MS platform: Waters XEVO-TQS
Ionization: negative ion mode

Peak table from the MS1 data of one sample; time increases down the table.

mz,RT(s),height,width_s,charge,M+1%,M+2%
134.770,167,4.3e6,27,-,-,-
172.680,167,4.2e6,96,-,-,-
168.326,167,4.2e6,22,-,-,-
197.206,167,3.6e6,43,-,-,-
168.262,167,3.3e6,16,-,-,-
60.482,167,3.3e6,39,-,-,-
136.499,167,3.2e6,14,-,-,-
136.435,167,3.2e6,49,-,-,-
223.717,167,3.1e6,67,-,-,-
233.386,167,3.0e6,33,-,-,-
135.090,167,2.7e6,51,-,-,-
169.607,167,2.7e6,22,-,-,-
325.719,167,2.7e6,47,-,-,-
218.658,167,2.6e6,45,-,-,-
173.385,167,2.6e6,24,-,-,-
338.973,167,2.3e6,24,-,-,-
172.424,167,2.3e6,18,-,-,-
159.617,167,2.0e6,14,-,-,-
159.809,167,1.8e6,22,-,-,-
62.019,169,1.2e7,18,-,-,-
61.699,169,1.1e7,18,-,-,-
62.083,169,1.1e7,16,-,-,-
60.802,169,8.7e6,12,-,-,-
61.122,169,8.6e6,14,-,-,-
61.058,169,8.1e6,16,-,-,-
60.866,169,7.9e6,16,-,-,-
169.543,169,7.2e6,16,-,-,-
61.315,169,5.3e6,27,-,-,-
172.745,169,4.9e6,53,-,-,-
173.001,169,4.9e6,41,-,-,-
172.809,169,4.5e6,24,-,-,-
223.845,169,4.3e6,31,-,-,-
61.379,169,3.9e6,24,-,-,-
293.128,169,3.8e6,80,-,-,-
219.234,169,3.5e6,47,-,-,-
188.177,169,3.1e6,16,-,-,-
124.011,169,3.0e6,8,-,-,-
208.220,169,3.0e6,27,-,-,-
162.499,169,2.9e6,84,-,-,-
196.758,169,2.8e6,57,-,-,-
223.589,169,2.8e6,75,-,-,-
223.525,169,2.5e6,51,-,-,-
311.568,169,2.4e6,10,-,-,-
125.869,169,2.3e6,18,-,-,-
146.617,169,2.2e6,16,-,-,-
313.809,169,2.0e6,12,-,-,-
295.625,169,2.0e6,22,-,-,-
159.745,169,1.9e6,18,-,-,-
313.938,169,1.9e6,16,-,-,-
296.201,169,1.7e6,22,-,-,-
60.994,171,8.5e6,22,-,-,-
173.129,171,5.9e6,22,-,-,-
197.078,171,4.3e6,31,-,-,-
218.914,171,4.1e6,37,-,-,-
292.551,171,3.7e6,27,-,-,-
293.256,171,3.6e6,20,-,-,-
214.816,171,3.4e6,112,-,-,-
283.267,171,3.2e6,65,-,-,-
232.361,171,2.9e6,12,-,-,-
123.627,171,2.9e6,49,-,-,-
214.496,171,2.9e6,77,-,-,-
214.752,171,2.7e6,24,-,-,-
323.094,171,2.6e6,27,-,-,-
231.017,171,2.5e6,27,-,-,-
170.183,171,2.3e6,18,-,-,-
147.258,171,2.2e6,69,-,-,-
224.037,171,1.8e6,16,-,-,-
322.710,171,1.8e6,12,-,-,-
162.435,171,1.7e6,16,-,-,-
277.184,171,1.7e6,16,-,-,-
383.408,171,1.6e6,14,-,-,-
219.042,173,4.5e6,29,-,-,-
203.290,173,2.9e6,73,-,-,-
214.368,173,2.5e6,14,-,-,-
155.134,173,2.3e6,16,-,-,-
219.170,175,4.9e6,27,-,-,-
196.566,175,3.0e6,69,-,-,-
230.953,175,2.3e6,12,-,-,-
283.011,175,2.0e6,47,-,-,-
233.322,177,2.5e6,29,-,-,-
234.987,177,2.5e6,12,-,-,-
298.378,177,1.9e6,18,-,-,-
311.312,179,2.9e6,122,-,-,-
234.731,179,2.3e6,41,-,-,-
125.805,179,1.7e6,27,-,-,-
339.101,181,2.1e6,24,-,-,-
132.593,184,2.8e6,65,-,-,-
314.194,184,2.2e6,51,-,-,-
189.650,184,2.1e6,12,-,-,-
223.397,184,2.0e6,41,-,-,-
325.463,186,3.3e6,49,-,-,-
154.878,186,2.9e6,12,-,-,-
313.489,186,2.2e6,35,-,-,-
155.070,186,1.7e6,55,-,-,-
322.582,186,1.4e6,16,-,-,-
312.337,188,2.2e6,27,-,-,-
234.346,188,2.1e6,22,-,-,-
338.781,188,1.8e6,20,-,-,-
219.490,190,2.7e6,35,-,-,-
314.770,190,1.6e6,22,-,-,-
